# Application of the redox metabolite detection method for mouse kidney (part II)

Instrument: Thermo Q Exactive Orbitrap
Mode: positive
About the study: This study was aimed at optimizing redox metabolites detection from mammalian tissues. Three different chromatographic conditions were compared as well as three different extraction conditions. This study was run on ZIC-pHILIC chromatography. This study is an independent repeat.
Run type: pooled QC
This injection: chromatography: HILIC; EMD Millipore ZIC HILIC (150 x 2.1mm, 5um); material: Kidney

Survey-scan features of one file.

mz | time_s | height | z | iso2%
237.225 | 55 | 2.7e4 | - | -
400.306 | 56 | 3.3e4 | - | -
172.097 | 58 | 3.9e4 | - | -
163.112 | 58 | 2.8e4 | - | -
795.725 | 58 | 2.8e4 | - | -
125.107 | 58 | 2.7e4 | - | -
168.123 | 59 | 4.8e4 | - | -
109.101 | 59 | 4.3e4 | - | -
183.138 | 59 | 3.3e4 | - | -
337.143 | 59 | 3.2e4 | - | -
262.165 | 59 | 3.1e4 | - | -
99.055 | 61 | 4.0e4 | - | -
388.342 | 61 | 2.9e4 | - | -
654.566 | 61 | 2.9e4 | - | -
149.060 | 62 | 3.3e4 | - | -
91.054 | 62 | 2.8e4 | - | -
234.149 | 64 | 3.2e4 | - | -
422.869 | 65 | 3.8e4 | - | -
288.253 | 65 | 3.7e4 | - | -
242.284 | 65 | 2.9e4 | - | -
550.217 | 65 | 2.8e4 | - | -
112.087 | 67 | 4.2e4 | - | -
229.086 | 67 | 2.7e4 | - | -
186.185 | 68 | 3.9e4 | - | -
252.123 | 68 | 3.6e4 | - | -
130.086 | 68 | 3.6e4 | - | -
131.107 | 68 | 3.3e4 | - | -
74.113 | 70 | 8.4e4 | - | -
162.929 | 70 | 3.1e4 | - | -
105.954 | 71 | 3.2e4 | - | -
280.162 | 71 | 3.1e4 | - | -
462.296 | 73 | 4.9e4 | - | -
174.112 | 73 | 3.2e4 | - | -
157.086 | 73 | 2.8e4 | - | -
155.154 | 74 | 6.6e4 | - | -
144.175 | 74 | 4.0e4 | - | -
449.294 | 74 | 3.4e4 | - | -
126.102 | 74 | 3.3e4 | - | -
388.342 | 74 | 3.0e4 | - | -
309.227 | 76 | 4.1e4 | - | -
183.101 | 76 | 3.2e4 | - | -
890.815 | 76 | 3.1e4 | - | -
262.143 | 76 | 2.8e4 | - | -
250.051 | 76 | 2.8e4 | - | -
138.091 | 77 | 4.4e4 | - | -
140.082 | 77 | 4.2e4 | - | -
740.675 | 77 | 4.1e4 | - | -
327.078 | 77 | 3.7e4 | - | -
142.086 | 77 | 3.4e4 | - | -
316.284 | 77 | 3.1e4 | - | -
199.123 | 77 | 2.9e4 | - | -
308.279 | 79 | 4.6e4 | - | -
304.899 | 79 | 4.1e4 | - | -
137.060 | 79 | 3.4e4 | - | -
169.086 | 79 | 3.2e4 | - | -
234.134 | 79 | 2.7e4 | - | -
415.042 | 80 | 6.4e4 | - | -
205.086 | 80 | 4.4e4 | - | -
282.888 | 80 | 4.2e4 | - | -
300.201 | 80 | 3.8e4 | - | -
403.305 | 80 | 3.6e4 | - | -
221.074 | 80 | 3.4e4 | - | -
163.112 | 80 | 3.3e4 | - | -
654.566 | 80 | 3.3e4 | - | -
154.086 | 80 | 3.3e4 | - | -
294.206 | 80 | 3.2e4 | - | -
98.984 | 80 | 3.2e4 | - | -
400.097 | 80 | 3.1e4 | - | -
117.066 | 80 | 2.8e4 | - | -
220.199 | 82 | 4.0e4 | - | -
337.296 | 82 | 4.0e4 | - | -
128.070 | 82 | 3.3e4 | - | -
118.123 | 82 | 3.3e4 | - | -
173.136 | 82 | 3.1e4 | - | -
235.180 | 83 | 4.1e4 | - | -
782.722 | 83 | 3.1e4 | - | -
533.386 | 83 | 2.7e4 | - | -
129.102 | 85 | 2.9e4 | - | -
392.168 | 85 | 2.9e4 | - | -
685.203 | 85 | 2.7e4 | - | -
166.144 | 86 | 3.3e4 | - | -
168.138 | 88 | 3.2e4 | - | -
257.222 | 88 | 3.1e4 | - | -
309.227 | 88 | 2.8e4 | - | -
314.146 | 88 | 2.6e4 | - | -
127.075 | 89 | 5.1e4 | - | -
853.802 | 89 | 3.8e4 | - | -
252.123 | 89 | 3.6e4 | - | -
242.222 | 89 | 3.3e4 | - | -
290.884 | 89 | 3.1e4 | - | -
417.376 | 89 | 3.0e4 | - | -
809.740 | 89 | 2.9e4 | - | -
405.300 | 89 | 2.9e4 | - | -
284.149 | 91 | 4.2e4 | - | -
404.254 | 91 | 4.1e4 | - | -
237.225 | 91 | 3.9e4 | - | -
342.170 | 91 | 3.6e4 | - | -
797.741 | 91 | 3.3e4 | - | -
228.101 | 91 | 3.2e4 | - | -
177.045 | 91 | 2.9e4 | - | -
74.094 | 92 | 1.4e5 | - | -
464.144 | 92 | 4.5e4 | - | -
356.222 | 92 | 3.5e4 | - | -
198.001 | 92 | 3.1e4 | - | -
105.954 | 92 | 3.0e4 | - | -
550.217 | 92 | 2.8e4 | - | -
262.143 | 92 | 2.8e4 | - | -
198.112 | 94 | 5.3e4 | - | -
265.179 | 94 | 4.9e4 | - | -
518.900 | 94 | 3.1e4 | - | -
121.966 | 95 | 5.2e4 | - | -
280.105 | 95 | 3.5e4 | - | -
388.342 | 95 | 3.3e4 | - | -
892.829 | 95 | 3.2e4 | - | -
287.221 | 95 | 3.2e4 | - | -
422.338 | 95 | 2.9e4 | - | -
247.226 | 95 | 2.8e4 | - | -
865.803 | 95 | 2.7e4 | - | -
74.098 | 97 | 2.0e5 | - | -
444.894 | 97 | 3.7e4 | - | -
415.211 | 98 | 4.4e4 | - | -
229.235 | 98 | 3.2e4 | - | -
215.164 | 98 | 3.0e4 | - | -
337.143 | 98 | 3.0e4 | - | -
145.985 | 100 | 4.0e4 | - | -
890.814 | 100 | 2.8e4 | - | -
250.086 | 101 | 5.7e4 | - | -
313.175 | 101 | 3.4e4 | - | -
603.534 | 104 | 3.0e5 | 1 | -
575.503 | 104 | 3.0e5 | - | -
913.577 | 104 | 2.8e5 | - | -
339.289 | 104 | 2.7e5 | - | -
900.557 | 106 | 2.9e5 | - | -
623.502 | 106 | 2.7e5 | - | -
651.535 | 106 | 2.7e5 | - | -
859.532 | 106 | 2.4e5 | - | -
860.541 | 106 | 2.3e5 | - | -
902.574 | 106 | 2.3e5 | - | -
771.514 | 106 | 1.7e5 | - | -
601.519 | 106 | 1.4e5 | - | -
90.282 | 106 | 1.4e5 | - | -
625.517 | 106 | 1.4e5 | - | -
698.557 | 106 | 1.2e5 | - | -
599.503 | 107 | 3.1e5 | - | -
87.175 | 107 | 2.9e5 | - | -
876.559 | 107 | 2.9e5 | - | -
518.493 | 107 | 2.5e5 | - | -
885.366 | 109 | 3.1e5 | - | -
852.550 | 109 | 2.2e5 | - | -
718.538 | 109 | 2.0e5 | - | -
539.163 | 109 | 1.9e5 | - | -
520.509 | 109 | 1.5e5 | - | -
85.170 | 109 | 1.5e5 | - | -
82.279 | 109 | 1.4e5 | - | -
85.169 | 109 | 1.4e5 | - | -
85.394 | 109 | 1.4e5 | - | -
85.393 | 109 | 1.2e5 | - | -
774.598 | 110 | 3.1e5 | 1 | -
92.731 | 110 | 3.1e5 | - | -
90.065 | 110 | 2.9e5 | - | -
371.101 | 110 | 2.6e5 | - | -
90.954 | 110 | 2.6e5 | - | -
92.509 | 110 | 2.5e5 | - | -
344.261 | 110 | 2.5e5 | - | -
90.178 | 110 | 2.2e5 | - | -
198.146 | 110 | 2.1e5 | - | -
91.065 | 110 | 2.0e5 | - | -
92.844 | 110 | 2.0e5 | - | -
92.285 | 110 | 2.0e5 | - | -
87.510 | 110 | 2.0e5 | - | -
87.839 | 110 | 1.9e5 | - | -
201.641 | 110 | 1.9e5 | - | -
87.287 | 110 | 1.9e5 | - | -
85.398 | 110 | 1.9e5 | - | -
92.507 | 110 | 1.8e5 | - | -
87.511 | 110 | 1.7e5 | - | -
82.278 | 110 | 1.7e5 | - | -
468.389 | 110 | 1.7e5 | - | -
92.843 | 110 | 1.7e5 | - | -
84.507 | 110 | 1.7e5 | - | -
488.358 | 110 | 1.6e5 | - | -
92.396 | 110 | 1.5e5 | - | -
84.947 | 110 | 1.4e5 | - | -
85.174 | 110 | 1.4e5 | - | -
92.956 | 110 | 1.3e5 | - | -
90.843 | 110 | 1.1e5 | - | -
90.842 | 110 | 1.1e5 | - | -
702.213 | 112 | 3.1e5 | - | -
88.288 | 112 | 2.8e5 | - | -
860.612 | 112 | 2.6e5 | - | -
87.398 | 112 | 2.5e5 | - | -
297.082 | 112 | 2.0e5 | - | -
86.727 | 112 | 2.0e5 | - | -
92.283 | 112 | 2.0e5 | - | -
87.173 | 112 | 1.9e5 | - | -
91.067 | 112 | 1.7e5 | - | -
84.950 | 113 | 2.6e5 | - | -
87.841 | 113 | 2.2e5 | - | -
729.589 | 113 | 2.1e5 | - | -
90.176 | 113 | 2.1e5 | - | -
86.726 | 113 | 1.9e5 | - | -
840.587 | 113 | 1.8e5 | - | -
90.730 | 113 | 1.6e5 | - | -
81.393 | 113 | 1.6e5 | - | -
92.620 | 113 | 1.5e5 | - | -
364.342 | 113 | 1.4e5 | - | -
85.397 | 113 | 1.2e5 | - | -
87.399 | 115 | 3.2e5 | - | -
84.620 | 115 | 2.8e5 | - | -
399.250 | 115 | 2.6e5 | - | -
470.068 | 115 | 2.4e5 | - | -
721.558 | 115 | 2.3e5 | - | -
84.949 | 115 | 2.1e5 | - | -
678.468 | 115 | 1.9e5 | - | -
81.728 | 115 | 1.8e5 | - | -
81.394 | 115 | 1.8e5 | - | -
78.062 | 115 | 1.7e5 | - | -
824.614 | 115 | 1.5e5 | - | -
84.060 | 115 | 1.1e5 | - | -
743.577 | 116 | 2.9e5 | - | -
77.949 | 116 | 2.8e5 | - | -
332.206 | 116 | 2.6e5 | - | -
81.730 | 116 | 2.6e5 | - | -
462.146 | 116 | 2.6e5 | - | -
223.063 | 116 | 2.5e5 | - | -
692.557 | 116 | 2.4e5 | - | -
651.442 | 116 | 2.4e5 | - | -
84.619 | 116 | 2.3e5 | - | -
815.633 | 116 | 2.1e5 | - | -
754.570 | 116 | 1.9e5 | - | -
623.318 | 116 | 1.6e5 | - | -
199.169 | 116 | 1.5e5 | - | -
650.438 | 117 | 2.9e5 | - | -
758.220 | 117 | 2.6e5 | 1 | -
482.420 | 117 | 2.3e5 | - | -
434.084 | 117 | 2.2e5 | - | -
790.619 | 117 | 2.2e5 | - | -
723.540 | 117 | 2.0e5 | - | -
277.199 | 117 | 1.6e5 | - | -
226.180 | 117 | 1.1e5 | - | -
345.274 | 119 | 2.8e5 | - | -
361.273 | 119 | 2.7e5 | - | -
480.404 | 119 | 2.7e5 | - | -
78.284 | 119 | 2.4e5 | - | -
374.062 | 119 | 2.2e5 | - | -
546.282 | 119 | 2.1e5 | - | -
476.373 | 119 | 2.0e5 | - | -
313.143 | 119 | 1.8e5 | - | -
581.364 | 119 | 1.7e5 | - | -
772.616 | 119 | 1.4e5 | - | -
675.542 | 120 | 2.8e5 | - | -
466.329 | 122 | 3.0e5 | - | -
78.061 | 122 | 1.3e5 | - | -
464.313 | 123 | 2.4e5 | - | -
551.390 | 123 | 1.9e5 | - | -
580.433 | 123 | 1.8e5 | - | -
209.153 | 123 | 1.6e5 | - | -
566.381 | 125 | 3.1e5 | - | -
446.326 | 125 | 3.0e5 | - | -
510.392 | 125 | 2.4e5 | - | -
414.357 | 125 | 2.0e5 | - | -
555.292 | 125 | 1.8e5 | - | -
385.346 | 125 | 1.3e5 | - | -
478.329 | 126 | 3.1e5 | - | -
480.344 | 126 | 3.0e5 | - | -
172.152 | 126 | 1.5e5 | - | -
219.122 | 128 | 2.8e5 | - | -
583.255 | 128 | 1.9e5 | - | -
506.361 | 128 | 1.9e5 | - | -
759.630 | 128 | 1.6e5 | - | -
539.390 | 128 | 1.5e5 | - | -
468.309 | 129 | 2.7e5 | - | -
128.015 | 129 | 2.7e5 | - | -
252.078 | 131 | 3.0e5 | - | -
787.664 | 131 | 2.9e5 | - | -
442.353 | 131 | 2.8e5 | - | -
239.995 | 131 | 2.2e5 | - | -
165.028 | 131 | 1.8e5 | - | -
89.842 | 131 | 1.6e5 | - | -
165.047 | 132 | 3.0e5 | - | -
444.368 | 132 | 2.8e5 | - | -
128.062 | 132 | 2.8e5 | - | -
189.046 | 132 | 2.6e5 | - | -
786.656 | 132 | 2.5e5 | - | -
152.026 | 132 | 2.3e5 | - | -
251.184 | 132 | 2.2e5 | - | -
414.131 | 132 | 2.0e5 | - | -
155.107 | 132 | 1.4e5 | - | -
240.195 | 134 | 2.2e5 | - | -
440.337 | 134 | 2.2e5 | - | -
165.010 | 134 | 2.1e5 | - | -
348.064 | 134 | 1.9e5 | - | -
151.031 | 135 | 2.7e5 | - | -
244.190 | 135 | 2.0e5 | - | -
129.070 | 135 | 1.6e5 | - | -
214.091 | 135 | 1.4e5 | - | -
902.814 | 136 | 2.3e5 | - | -
206.073 | 136 | 2.0e5 | - | -
414.321 | 136 | 1.8e5 | - | -
249.115 | 136 | 1.8e5 | - | -
149.117 | 138 | 2.5e5 | - | -
298.274 | 138 | 2.1e5 | - | -
388.254 | 138 | 2.0e5 | - | -
146.117 | 138 | 1.7e5 | - | -
97.991 | 138 | 1.4e5 | - | -
844.524 | 138 | 1.4e5 | - | -
117.091 | 138 | 1.3e5 | - | -
116.053 | 138 | 1.3e5 | - | -
84.620 | 138 | 1.2e5 | - | -
211.169 | 138 | 1.1e5 | - | -
222.068 | 139 | 2.7e5 | - | -
225.081 | 139 | 2.6e5 | - | -
254.057 | 139 | 2.3e5 | - | -
342.263 | 139 | 2.3e5 | - | -
876.799 | 139 | 1.9e5 | - | -
402.112 | 139 | 1.5e5 | - | -
235.169 | 139 | 1.4e5 | - | -
89.060 | 139 | 1.3e5 | - | -
184.181 | 139 | 1.2e5 | - | -
388.305 | 141 | 1.6e5 | - | -
611.183 | 141 | 1.3e5 | - | -
209.153 | 141 | 1.2e5 | - | -
354.285 | 141 | 9.6e4 | - | -
438.379 | 141 | 8.1e4 | - | -
241.179 | 142 | 2.5e5 | - | -
273.253 | 142 | 2.4e5 | - | -
230.066 | 142 | 2.3e5 | - | -
245.185 | 142 | 2.0e5 | - | -
113.107 | 142 | 1.4e5 | - | -
73.065 | 142 | 1.1e5 | - | -
358.201 | 142 | 7.6e4 | - | -
315.264 | 144 | 2.8e5 | - | -
218.138 | 144 | 2.7e5 | - | -
281.134 | 144 | 2.6e5 | - | -
372.066 | 144 | 2.0e5 | - | -
344.227 | 144 | 1.8e5 | - | -
384.274 | 144 | 1.7e5 | - | -
144.138 | 144 | 1.6e5 | - | -
270.088 | 144 | 1.3e5 | - | -
437.345 | 144 | 1.2e5 | - | -
116.107 | 144 | 1.2e5 | - | -
132.102 | 144 | 1.2e5 | - | -
193.143 | 144 | 1.0e5 | - | -
166.097 | 144 | 7.8e4 | - | -
300.201 | 145 | 2.5e5 | - | -
297.058 | 145 | 1.2e5 | - | -
155.118 | 145 | 1.1e5 | - | -
274.201 | 145 | 8.1e4 | - | -
302.232 | 147 | 2.8e5 | - | -
314.232 | 147 | 2.4e5 | - | -
325.103 | 147 | 2.2e5 | - | -
400.152 | 147 | 2.2e5 | - | -
235.099 | 147 | 2.0e5 | - | -
214.180 | 147 | 1.6e5 | - | -
266.123 | 147 | 1.3e5 | - | -
636.165 | 147 | 1.1e5 | - | -
196.097 | 147 | 9.7e4 | - | -
432.107 | 148 | 2.2e5 | - | -
360.274 | 148 | 1.9e5 | - | -
402.131 | 148 | 1.8e5 | - | -
203.055 | 148 | 1.5e5 | - | -
285.063 | 150 | 2.9e5 | - | -
209.073 | 150 | 2.0e5 | - | -
205.041 | 150 | 1.3e5 | - | -
295.120 | 151 | 2.2e5 | - | -
369.351 | 151 | 1.2e5 | - | -
177.046 | 151 | 1.2e5 | - | -
250.051 | 151 | 1.1e5 | - | -
247.166 | 151 | 1.0e5 | - | -
460.269 | 151 | 6.9e4 | - | -
572.488 | 153 | 2.4e5 | - | -
297.117 | 153 | 8.2e4 | - | -
170.117 | 153 | 7.9e4 | - | -
75.093 | 153 | 7.1e4 | - | -
257.152 | 153 | 6.1e4 | - | -
139.050 | 153 | 6.0e4 | - | -
226.099 | 154 | 3.1e5 | - | -
212.149 | 154 | 1.7e5 | - | -
197.054 | 154 | 1.0e5 | - | -
195.057 | 156 | 3.1e5 | - | -
242.093 | 156 | 2.4e5 | - | -
336.310 | 156 | 6.5e4 | - | -
240.180 | 157 | 2.3e5 | - | -
447.347 | 157 | 1.8e5 | - | -
128.107 | 157 | 1.7e5 | - | -
504.210 | 157 | 1.6e5 | - | -
240.114 | 157 | 1.3e5 | - | -
244.091 | 157 | 1.1e5 | - | -
176.037 | 157 | 9.3e4 | - | -
169.133 | 157 | 8.5e4 | - | -
219.095 | 157 | 7.5e4 | - | -
213.159 | 157 | 6.7e4 | - | -
204.087 | 157 | 6.5e4 | - | -
244.190 | 157 | 6.5e4 | - | -
526.431 | 157 | 6.1e4 | - | -
240.106 | 159 | 2.5e5 | - | -
904.831 | 159 | 2.0e5 | - | -
848.769 | 159 | 1.3e5 | - | -
272.104 | 159 | 1.2e5 | - | -
431.384 | 159 | 9.7e4 | - | -
